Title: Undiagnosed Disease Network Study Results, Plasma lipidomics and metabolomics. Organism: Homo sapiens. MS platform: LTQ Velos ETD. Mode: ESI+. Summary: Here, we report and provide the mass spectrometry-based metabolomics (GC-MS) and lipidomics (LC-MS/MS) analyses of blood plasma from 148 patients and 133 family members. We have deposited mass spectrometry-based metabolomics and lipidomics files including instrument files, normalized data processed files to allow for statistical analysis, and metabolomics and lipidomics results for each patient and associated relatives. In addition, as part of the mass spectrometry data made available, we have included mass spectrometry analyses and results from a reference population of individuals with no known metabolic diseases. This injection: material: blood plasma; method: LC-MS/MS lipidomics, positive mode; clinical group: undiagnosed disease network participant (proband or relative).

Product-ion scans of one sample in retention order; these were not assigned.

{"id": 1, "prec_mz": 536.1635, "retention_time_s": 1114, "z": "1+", "mass": [281.051,299.061,415.037,149.045,341.017,344.976,147.066,221.084,326.965,359.029,223.064,167.055,239.095,503.108], "rel_int": [999,625,532,469,161,156,154,150,117,102,97,57,37,30]}

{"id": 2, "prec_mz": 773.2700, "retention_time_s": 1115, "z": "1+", "mass": [184.073,185.077,186.077], "rel_int": [999,281,122]}

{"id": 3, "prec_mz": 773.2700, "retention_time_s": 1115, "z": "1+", "mass": [184.002,185.092,713.623,186.018,755.607,751.226,388.274,712.407,385.300,644.529,389.371,631.451,714.455], "rel_int": [999,421,126,115,84,69,69,65,50,46,42,35,35]}

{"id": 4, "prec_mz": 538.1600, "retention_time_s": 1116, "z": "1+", "mass": [283.048,417.034,281.051,149.045,301.059,299.061,282.052,300.062,346.975,343.016,151.042,147.066,328.963,221.085,361.026,223.066,415.036,416.038,167.055,344.977,341.017,150.043,345.978,225.060,359.028,505.108,239.095,222.084,342.019,326.967,357.068,360.031,327.963], "rel_int": [999,920,868,762,669,567,408,273,224,219,193,193,185,184,147,133,125,124,98,86,85,80,74,61,59,56,55,54,53,45,44,43,32]}

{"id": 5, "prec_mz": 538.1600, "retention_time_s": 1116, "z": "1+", "mass": [521.058,505.063,283.118,520.251,280.994,504.407,300.988,282.012], "rel_int": [999,450,135,114,98,46,45,43]}

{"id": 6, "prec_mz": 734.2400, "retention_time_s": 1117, "mass": [183.987,685.072,184.978,684.129,239.096,236.985,350.194,186.071], "rel_int": [999,912,145,92,52,45,42,36]}

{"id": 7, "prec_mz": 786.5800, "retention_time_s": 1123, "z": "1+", "mass": [184.073,185.077,186.077,187.081,645.486,125.000], "rel_int": [999,408,402,88,58,48]}

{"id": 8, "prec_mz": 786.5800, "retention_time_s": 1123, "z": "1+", "mass": [184.014,185.045,186.032,743.420,645.487,187.112], "rel_int": [999,430,430,350,287,134]}

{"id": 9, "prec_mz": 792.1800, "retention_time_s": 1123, "mass": [650.448,183.953,649.401,743.153,651.470,664.238,732.531], "rel_int": [999,163,105,68,57,40,39]}

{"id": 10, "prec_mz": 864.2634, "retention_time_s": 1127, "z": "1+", "mass": [355.070,237.079,281.051,341.018,359.026,285.009,266.996,299.062,149.044,223.063,225.043,429.089,206.005,536.464,438.700,616.996,431.273,589.178,460.327,550.282,227.121], "rel_int": [999,730,365,334,301,295,160,157,104,97,90,79,71,68,66,63,62,61,58,55,55]}

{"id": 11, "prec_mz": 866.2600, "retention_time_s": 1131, "mass": [817.073,354.987,357.088,831.242,356.059,816.205,808.614,830.400,505.050,503.021,429.048,447.027,446.061,281.102,579.014,814.966,281.987,431.127,445.154,521.113,373.072,372.137,800.151,429.963,358.800,340.991,283.149,578.179,577.195,504.237,371.123,343.036,299.264,594.730,829.361,268.923], "rel_int": [999,747,550,510,434,301,270,227,200,165,164,157,148,134,128,115,113,112,108,97,93,84,80,74,72,62,58,58,56,50,50,46,45,44,41,40]}

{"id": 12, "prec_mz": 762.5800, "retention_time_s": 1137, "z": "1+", "mass": [184.034,185.037,186.030,187.098], "rel_int": [999,603,587,136]}

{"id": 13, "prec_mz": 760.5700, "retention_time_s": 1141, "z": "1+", "mass": [184.004,185.021,186.033], "rel_int": [999,263,101]}

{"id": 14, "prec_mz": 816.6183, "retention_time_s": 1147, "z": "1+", "mass": [758.514,675.487,631.538,674.609,757.453,184.084,504.309,526.250], "rel_int": [999,880,239,174,122,111,64,54]}

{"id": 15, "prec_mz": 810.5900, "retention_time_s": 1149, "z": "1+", "mass": [184.031,185.011,750.529,186.110,749.595], "rel_int": [999,196,109,36,32]}

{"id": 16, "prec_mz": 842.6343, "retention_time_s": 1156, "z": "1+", "mass": [659.499,146.982,184.073,637.518,783.491,513.237], "rel_int": [999,418,276,206,142,36]}

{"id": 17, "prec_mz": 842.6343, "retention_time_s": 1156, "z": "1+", "mass": [783.394,659.524,784.454], "rel_int": [999,140,101]}

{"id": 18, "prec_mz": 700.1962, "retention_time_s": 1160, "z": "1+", "mass": [237.079,429.088,341.018,355.070,359.028,221.084,149.045,281.051,163.060,400.984,225.043,299.062,475.003,285.010,311.098,184.073,445.083,239.095,371.065,207.032,266.999,295.103,147.065], "rel_int": [999,534,520,488,350,192,113,109,105,83,77,76,68,59,57,56,51,51,44,38,33,32,31]}

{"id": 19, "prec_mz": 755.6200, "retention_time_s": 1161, "mass": [184.073,185.077,186.077,755.619], "rel_int": [999,243,102,54]}

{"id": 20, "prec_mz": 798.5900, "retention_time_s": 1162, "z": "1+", "mass": [183.957,544.219,184.959,766.528,185.992], "rel_int": [999,272,227,92,52]}

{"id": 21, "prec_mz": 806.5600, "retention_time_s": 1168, "mass": [623.501,747.493,146.982,806.567,601.519,184.073,491.254], "rel_int": [999,509,478,271,265,86,32]}

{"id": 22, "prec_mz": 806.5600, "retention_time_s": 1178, "mass": [623.501,747.494,146.982,806.567,601.520,184.073], "rel_int": [999,610,429,366,245,113]}

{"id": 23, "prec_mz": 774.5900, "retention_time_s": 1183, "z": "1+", "mass": [183.989,390.217,385.215,185.003,650.498,756.440,649.537,186.007,715.502], "rel_int": [999,842,269,260,165,137,96,72,43]}

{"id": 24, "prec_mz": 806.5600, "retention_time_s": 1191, "mass": [623.501,747.493,184.073,146.982,806.566,601.519,622.486], "rel_int": [999,574,558,400,362,209,41]}

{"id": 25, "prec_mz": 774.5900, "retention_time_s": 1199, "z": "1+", "mass": [183.974,184.977,390.165,185.996,650.437,385.252,715.473], "rel_int": [999,244,151,71,61,50,50]}

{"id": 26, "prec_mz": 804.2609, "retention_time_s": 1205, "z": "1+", "mass": [755.132,237.038,754.247,533.025], "rel_int": [999,257,121,41]}

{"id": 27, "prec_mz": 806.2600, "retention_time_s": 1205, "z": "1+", "mass": [237.079,238.080,239.076,184.073,311.098,623.501,223.064,163.060], "rel_int": [999,272,270,75,55,39,36,34]}

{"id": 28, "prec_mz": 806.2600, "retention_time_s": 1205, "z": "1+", "mass": [757.113,756.272,237.020,747.424,238.013,239.001,755.335], "rel_int": [999,200,174,86,69,56,41]}

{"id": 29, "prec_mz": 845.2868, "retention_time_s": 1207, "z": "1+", "mass": [184.073,662.524,661.516,146.980,501.791,459.963,412.418,827.695,741.359,151.845,328.017,502.045], "rel_int": [999,207,180,125,67,65,64,63,60,57,56,55]}

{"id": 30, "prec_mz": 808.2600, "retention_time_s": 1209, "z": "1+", "mass": [237.079,239.075,238.080,184.073,240.076,241.072,311.097,313.095,163.060,312.099], "rel_int": [999,660,466,173,127,58,49,48,33,31]}

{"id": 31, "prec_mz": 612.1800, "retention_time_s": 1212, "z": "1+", "mass": [357.022,355.093,356.061,579.059,373.046,221.050,281.044,371.057,372.076,283.034,595.104], "rel_int": [999,834,750,77,62,57,57,43,42,36,34]}

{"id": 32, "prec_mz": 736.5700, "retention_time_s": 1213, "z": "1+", "mass": [183.968,184.961,185.991], "rel_int": [999,288,102]}

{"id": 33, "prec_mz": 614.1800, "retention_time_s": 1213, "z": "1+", "mass": [357.067,359.065,358.068,223.081,356.071,221.084,355.070,287.006,149.045,283.048,404.979,222.085,402.981,301.059,151.041,419.032,268.995,403.982,417.034,282.051,241.092,285.009,281.050,147.065,239.094,286.010,284.048,300.063,418.034,299.061,289.004,288.007,285.045,150.044,224.082,302.057], "rel_int": [999,585,449,273,271,245,229,222,196,183,147,134,126,121,113,112,98,90,87,81,80,78,76,75,73,70,65,64,60,57,57,52,48,47,47,44]}

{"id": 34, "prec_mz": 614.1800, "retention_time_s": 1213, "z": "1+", "mass": [357.055,359.044,358.053,356.080,355.063,581.088,373.068,283.019,597.090,223.073], "rel_int": [999,627,488,234,215,107,58,50,47,42]}

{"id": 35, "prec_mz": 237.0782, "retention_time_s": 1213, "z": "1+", "mass": [104.018,219.076,171.033,201.103,121.126,178.996,167.015,161.088,191.192,119.017,205.167], "rel_int": [999,980,592,146,141,122,105,101,70,57,52]}

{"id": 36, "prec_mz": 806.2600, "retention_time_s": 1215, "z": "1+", "mass": [237.079,239.075,238.079,311.097,163.060,223.063], "rel_int": [999,271,264,51,36,31]}

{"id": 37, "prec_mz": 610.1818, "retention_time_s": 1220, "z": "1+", "mass": [355.070,221.084,281.051,285.009,400.984,149.045,299.061,266.999,415.037,239.095,147.065,418.995,344.976], "rel_int": [999,324,211,184,155,146,131,112,106,86,47,44,31]}

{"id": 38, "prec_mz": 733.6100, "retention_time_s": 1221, "mass": [184.073,185.077,186.077], "rel_int": [999,254,108]}

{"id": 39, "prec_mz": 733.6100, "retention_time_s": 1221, "mass": [184.065,185.075,715.594,186.089], "rel_int": [999,257,149,117]}

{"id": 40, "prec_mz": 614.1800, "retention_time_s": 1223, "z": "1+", "mass": [356.954,358.982,358.000,356.002,354.960,581.081,223.039,372.988,597.053,283.105,374.951,282.036], "rel_int": [999,688,475,263,188,123,55,46,39,38,38,32]}
